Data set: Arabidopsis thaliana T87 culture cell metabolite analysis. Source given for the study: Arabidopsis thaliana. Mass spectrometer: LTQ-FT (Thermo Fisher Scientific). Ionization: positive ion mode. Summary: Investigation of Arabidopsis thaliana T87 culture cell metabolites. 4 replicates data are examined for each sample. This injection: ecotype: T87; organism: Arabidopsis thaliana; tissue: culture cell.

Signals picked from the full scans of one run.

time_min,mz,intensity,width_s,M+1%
46.79,266.232,1.7e4,8,-
46.79,350.540,1.1e4,5,37
46.79,350.542,1.1e4,7,39
46.79,537.320,5.6e3,7,-
46.80,266.174,3.2e4,11,26
46.80,268.651,1.1e4,17,-
46.80,1047.697,8.4e3,10,-
46.80,350.872,8.4e3,6,-
46.80,348.886,6.5e3,5,-
46.80,1278.847,6.4e3,6,-
46.80,497.301,5.4e3,7,-
46.82,525.809,5.7e4,10,58
46.82,537.292,3.9e4,15,32
46.82,525.802,2.5e4,7,54
46.82,268.652,2.1e4,9,31
46.82,534.295,2.1e4,10,-
46.82,257.661,1.9e4,8,-
46.82,266.172,1.8e4,9,45
46.82,560.380,1.8e4,12,-
46.82,268.649,1.1e4,10,-
46.82,523.324,1.1e4,7,68
46.82,1103.562,9.3e3,5,-
46.82,765.536,8.9e3,7,-
46.82,1221.778,8.7e3,19,-
46.82,523.339,8.4e3,10,-
46.82,350.545,7.5e3,13,56
46.83,497.312,3.0e4,8,29
46.83,553.278,2.6e4,10,29
46.83,350.537,1.7e4,9,45
46.83,266.176,1.6e4,13,28
46.83,266.171,1.5e4,7,53
46.83,525.817,1.4e4,9,51
46.83,1218.838,1.3e4,7,-
46.83,1029.594,1.3e4,6,68
46.83,1048.611,1.2e4,7,77
46.83,1223.795,1.1e4,15,-
46.83,677.376,1.1e4,6,-
46.83,266.673,7.7e3,8,-
46.83,262.905,7.4e3,7,-
46.83,1052.681,6.6e3,9,-
46.83,348.890,4.9e3,7,-
46.85,1051.772,5.2e3,8,-
46.86,257.658,9.2e3,11,-
46.86,516.314,8.9e3,14,-
46.86,1119.603,7.3e3,8,-
46.88,961.562,7.7e3,8,-
46.91,1284.808,1.2e4,14,-
46.91,268.654,8.4e3,7,-
46.93,664.464,7.3e3,12,-
46.93,272.191,5.9e3,11,-
46.97,599.275,7.1e3,9,-
46.99,294.264,1.6e4,22,-
46.99,249.207,1.2e4,8,-
47.04,249.206,2.5e4,20,-
47.05,272.191,7.7e3,12,-
47.05,437.194,6.3e3,6,-
47.05,337.235,6.2e3,10,-
47.05,586.455,4.4e3,16,-
47.05,708.466,3.8e3,4,-
47.07,266.232,2.0e4,29,-
47.10,223.478,4.8e3,8,-
47.10,224.185,4.5e3,15,-
47.14,229.141,4.6e3,12,-
47.15,703.367,4.4e3,18,-
47.18,704.392,1.8e4,13,-
47.18,562.286,1.0e4,8,-
47.20,698.413,5.7e3,19,-
47.20,735.495,4.1e3,6,-
47.23,681.407,2.6e4,17,44
47.23,519.354,4.1e3,15,-
47.25,703.389,4.0e4,20,-
47.25,539.211,8.4e3,9,-
47.25,704.370,3.4e3,8,-
47.25,456.674,3.4e3,6,-
47.26,698.433,4.3e4,16,40
47.26,534.255,9.4e3,8,-
47.28,456.684,3.3e4,13,47
47.28,912.360,1.6e4,11,51
47.28,349.217,3.7e3,11,-
47.28,351.695,3.5e3,6,-
47.29,712.501,5.2e3,19,-
47.29,272.191,5.1e3,15,-
47.29,709.495,2.5e3,7,-
47.31,267.236,3.3e3,16,-
47.33,513.304,1.2e4,11,-
47.33,491.322,5.0e3,8,-
47.34,508.349,1.1e4,13,-
47.36,249.206,2.3e4,75,19
47.38,252.217,4.7e3,49,-
47.39,622.381,1.2e4,10,-
47.39,733.479,6.2e3,23,-
47.41,294.264,1.6e4,29,-
47.41,627.336,1.1e4,10,-
47.41,520.341,1.0e4,19,-
47.41,425.291,7.2e3,8,-
47.44,229.141,4.5e3,32,-
47.49,714.517,4.0e3,18,-
47.49,748.509,3.9e3,14,-
47.52,271.190,3.3e3,5,-
47.53,250.209,4.3e3,9,-
47.53,687.477,3.1e3,33,-
47.55,271.188,3.5e4,92,-
47.55,382.264,2.6e3,14,-
47.57,771.493,3.6e3,16,-
47.57,343.749,2.4e3,10,-
47.60,207.159,4.4e3,24,-
47.65,507.272,3.5e3,10,-
47.66,272.191,5.9e3,14,-
47.70,250.209,4.1e3,4,-
47.70,384.743,2.8e3,13,-
47.71,712.500,4.9e3,24,-
47.71,766.539,4.8e3,25,-
47.73,267.235,3.8e3,4,-
47.73,224.185,3.6e3,24,-
47.76,764.507,4.3e3,60,60
47.81,748.508,4.1e3,8,-
47.81,223.475,2.7e3,10,-
47.83,689.503,3.3e3,8,-
47.86,770.465,2.6e3,16,-
47.88,272.191,4.6e3,8,-
47.91,266.232,2.1e4,61,-
47.91,294.264,1.4e4,47,25
47.91,710.482,8.9e3,16,-
47.91,271.185,8.7e3,21,-
47.91,735.496,3.7e3,9,-
47.96,765.511,2.2e3,8,-
48.00,532.385,4.1e3,43,-
48.00,224.185,3.5e3,6,-
48.00,384.744,2.9e3,14,-
48.00,295.267,2.7e3,7,-
48.02,733.479,6.1e3,33,-
48.02,272.191,5.2e3,10,-
48.02,702.488,3.5e3,21,-
48.02,785.460,3.4e3,14,-
48.02,223.476,2.9e3,13,-
48.04,765.535,1.6e4,96,-
48.05,585.452,1.2e4,120,-
48.05,729.446,4.5e3,31,-
48.05,229.141,4.3e3,17,-
48.07,267.236,2.6e3,10,-
48.10,271.188,3.2e4,9,-
48.10,513.304,7.4e3,12,-
48.10,731.461,5.2e3,34,-
48.10,704.502,2.2e3,21,-
48.10,736.498,1.9e3,12,-
48.13,382.266,3.1e3,7,-
48.15,771.493,4.6e3,38,-
48.17,508.349,6.4e3,13,-
48.17,491.322,5.3e3,5,-
48.17,770.465,1.9e3,11,-
48.18,728.524,8.8e3,56,-
48.18,747.482,1.9e3,6,-
48.20,764.532,3.1e4,130,-
48.22,714.516,4.8e3,15,-
48.22,382.266,4.5e3,23,-
48.22,752.517,4.3e3,22,-
48.26,207.159,4.3e3,11,-
48.28,735.495,6.9e3,13,-
48.28,712.501,6.5e3,17,-
48.28,391.285,5.9e3,9,-
48.28,488.359,3.6e3,10,-
48.31,229.141,4.8e3,19,-
48.31,252.217,3.6e3,18,-
48.33,586.456,6.1e3,32,-
48.33,450.270,5.2e3,9,-
48.33,575.504,4.2e3,24,-
48.34,576.411,6.1e3,7,-
48.34,272.192,4.9e3,9,-
48.36,250.209,5.3e3,26,-
48.36,267.236,3.2e3,4,-
48.39,770.491,1.6e4,111,-
48.39,493.231,5.1e3,31,-
48.39,384.744,3.3e3,16,-
48.41,747.505,8.4e3,92,70
48.44,687.497,2.8e4,188,-
48.44,207.159,4.1e3,15,-
48.44,249.209,2.3e3,11,-
48.46,471.249,1.5e4,30,29
48.47,733.479,7.4e3,10,-
48.47,449.258,4.2e3,30,-
48.49,449.267,2.7e4,34,24
48.52,769.487,3.2e4,138,-
48.52,249.206,2.3e4,13,-
48.52,294.264,1.3e4,23,-
48.57,472.252,3.9e3,4,-
48.60,249.206,2.1e4,37,-
48.60,688.500,1.4e4,144,-
48.60,532.385,4.6e3,9,-
48.60,229.141,2.8e3,10,-
48.62,466.293,1.2e4,31,-
48.63,272.191,6.1e3,16,-
48.63,224.185,5.3e3,15,-
48.63,706.528,3.0e3,6,-
48.63,687.510,2.6e3,12,-
48.68,771.493,4.7e3,16,-
48.68,665.467,2.9e3,6,-
48.68,685.496,2.1e3,10,-
48.70,271.188,3.1e4,8,-
48.72,449.273,2.9e3,10,-
48.73,586.455,6.0e3,16,-
48.73,685.462,2.7e3,27,-
48.75,714.516,4.7e3,18,-
48.76,769.462,5.6e3,8,-
48.76,471.239,2.6e3,14,-
48.79,250.210,3.8e3,8,-
48.81,252.217,3.9e3,14,-
48.81,734.482,3.8e3,12,-
48.83,576.411,5.4e3,33,-
48.83,709.457,2.6e3,24,-
48.84,712.500,5.1e3,4,-
48.84,731.542,4.4e3,8,-
48.88,466.301,1.9e3,10,-
48.89,229.141,3.9e3,11,-
48.89,384.744,3.0e3,19,-
48.89,765.508,1.5e3,7,-
48.91,687.477,3.0e3,37,-
48.92,704.502,2.2e3,19,-
48.94,707.463,1.5e4,109,-
48.94,294.263,1.1e4,25,-
48.94,272.191,6.6e3,14,-
48.94,729.445,3.8e3,19,-
48.96,250.209,4.9e3,29,-
48.96,271.191,2.7e3,6,-
48.97,735.495,6.6e3,15,-
48.99,266.232,1.9e4,52,-
49.00,733.479,8.8e3,19,-
49.00,752.516,3.9e3,15,-
49.02,532.385,4.8e3,18,-
49.05,252.217,3.2e3,6,-
49.07,731.461,4.7e3,41,-
49.07,764.507,3.0e3,6,-
49.10,708.467,7.2e3,30,-
49.12,731.544,4.6e3,18,-
49.12,384.744,3.1e3,8,-
49.12,769.504,2.0e3,6,-
49.14,704.503,2.4e3,10,-
49.15,513.306,4.2e3,9,-
49.15,707.443,2.4e3,12,-
49.17,272.191,5.0e3,9,-
49.17,702.487,3.4e3,19,-
49.20,272.191,6.0e3,34,-
49.20,1247.795,4.8e3,12,-
49.21,266.233,1.3e4,4,-
49.24,267.181,4.7e3,13,-
49.26,499.327,4.6e4,14,-
49.26,597.278,7.5e3,4,-
49.26,540.311,4.4e3,16,-
49.28,1223.796,1.3e4,14,67
49.28,1055.605,1.0e4,10,70
49.28,517.327,5.8e3,12,-
49.29,1050.694,3.3e4,10,71
49.29,355.284,1.8e4,15,34
49.29,1225.811,1.2e4,12,-
49.29,1285.820,9.2e3,13,128
49.29,269.659,8.8e3,5,-
49.29,527.825,8.3e3,10,70
49.29,1033.668,7.4e3,9,-
49.31,517.338,4.9e4,12,28
49.31,539.308,1.8e4,13,-
49.31,534.352,1.8e4,14,33
49.31,555.294,1.0e4,16,-
49.31,267.182,9.6e3,13,-
49.31,664.464,8.8e3,16,-
49.31,267.184,5.4e3,13,-
49.31,267.179,5.3e3,14,-
49.31,499.334,4.1e3,11,-
49.31,223.476,3.8e3,14,-
49.31,527.815,3.4e3,10,-
49.32,1113.611,8.1e3,9,-
49.32,1245.780,4.5e3,14,-
49.32,229.141,4.3e3,29,-
49.32,607.306,4.1e3,13,-
49.32,355.279,3.7e3,13,-
49.34,500.331,1.2e4,14,-
49.34,391.285,4.8e3,20,-
49.36,249.206,2.3e4,23,-
49.36,269.660,7.9e3,9,-
49.36,499.317,6.7e3,14,-
49.36,1220.854,6.5e3,5,-
49.36,269.662,4.8e3,7,-
49.36,769.462,3.1e3,24,-
49.37,271.188,3.1e4,15,-
49.37,294.263,9.8e3,14,-
49.37,1226.816,9.4e3,12,-
49.37,269.657,4.0e3,13,-
49.37,249.208,3.7e3,5,-
49.39,711.497,9.1e3,126,-
49.40,532.385,4.6e3,12,-
49.44,223.476,3.3e3,9,-
49.49,945.555,3.7e3,11,-
49.49,250.209,3.5e3,32,-
49.53,685.482,2.5e4,166,-
49.53,713.513,7.9e3,43,-
49.55,294.264,1.0e4,32,-
49.55,620.438,6.7e3,23,-
49.55,730.448,3.0e3,12,-
49.57,735.495,6.2e3,28,-
49.57,586.456,3.2e3,17,-
49.58,703.512,7.9e3,35,-
49.60,267.236,2.2e3,10,-
49.60,709.458,1.9e3,9,-
49.62,271.188,3.5e4,131,-
49.65,229.141,4.0e3,11,-
49.67,707.463,1.5e4,41,-
49.67,764.508,2.6e3,9,-
49.68,294.264,7.2e3,5,-
49.68,391.285,4.1e3,14,-
49.68,732.466,2.4e3,10,-
49.70,884.595,6.7e3,13,-
49.71,705.527,1.1e4,24,-
49.73,272.191,5.3e3,27,-
49.73,752.517,4.3e3,10,-
49.73,532.385,4.2e3,13,-
49.75,643.589,5.0e3,14,-
49.76,704.524,2.3e4,43,-
49.76,294.264,8.5e3,14,-
49.76,729.527,4.4e3,36,-
49.78,702.508,1.9e4,40,-
49.78,731.461,6.6e3,30,-
49.80,686.485,1.0e4,79,-
49.80,710.483,9.7e3,29,-
49.80,734.483,3.9e3,15,-
49.80,575.504,3.8e3,11,-
49.80,702.487,2.7e3,13,-
49.83,532.385,4.2e3,10,-
49.83,343.749,3.0e3,10,-
49.86,709.479,1.8e4,39,-
49.86,224.185,3.3e3,17,-
49.88,729.445,4.9e3,19,-
49.88,707.443,2.0e3,14,-
49.92,598.381,1.8e4,10,43
49.94,603.336,2.1e4,10,27
49.94,709.496,2.6e3,7,-
49.95,391.285,4.6e3,18,-
49.97,539.320,4.8e4,4,28
49.97,534.364,4.0e4,5,37
49.97,840.569,1.9e4,7,37
49.97,517.338,1.3e4,4,-
49.97,401.290,1.0e4,8,-
49.97,294.265,8.2e3,6,-
49.97,229.141,4.4e3,16,-
50.09,280.993,8.2e3,3,-
50.11,208.039,1.4e4,8,-
50.16,280.993,2.1e4,9,-
50.16,296.971,1.2e4,6,-
50.17,265.014,1.2e4,4,-
50.27,442.879,1.0e4,17,-
50.27,223.475,5.9e3,16,-
50.27,429.841,4.4e3,16,-
50.33,429.849,1.5e4,14,-
50.33,427.077,9.3e3,25,-
50.33,556.860,6.7e3,17,-
50.38,413.871,7.8e3,23,-
50.40,216.950,4.3e3,7,-
50.41,572.837,5.3e3,9,-
50.48,216.950,4.7e3,7,-
50.49,429.849,9.1e3,17,-
50.49,214.917,5.0e3,9,-
50.51,426.901,5.6e3,6,-
50.64,328.899,1.7e3,13,-
50.67,430.849,2.8e3,11,-
50.69,214.917,4.6e3,7,-
50.69,398.907,2.1e3,10,-
50.75,572.824,8.6e2,6,-
50.75,556.846,8.4e2,6,-
50.76,413.871,5.5e3,20,-
50.76,411.099,3.6e3,13,-
50.76,415.869,3.0e3,6,-
50.76,445.826,2.8e3,13,-
50.76,346.909,2.7e3,13,-
50.76,431.847,2.7e3,8,-
50.76,479.074,2.2e3,12,-
50.76,324.208,1.9e3,9,-
50.79,442.879,9.1e3,14,-
50.79,429.849,7.8e3,9,-
50.79,572.838,5.5e3,10,-
50.79,426.902,5.3e3,12,-
50.79,495.052,5.1e3,8,-
50.79,588.816,2.9e3,7,-
50.79,474.834,2.3e3,9,-
50.79,381.080,2.1e3,6,-
50.79,557.862,1.7e3,8,-
53.34,223.468,1.9e2,38,-
54.09,223.463,2.5e2,45,-
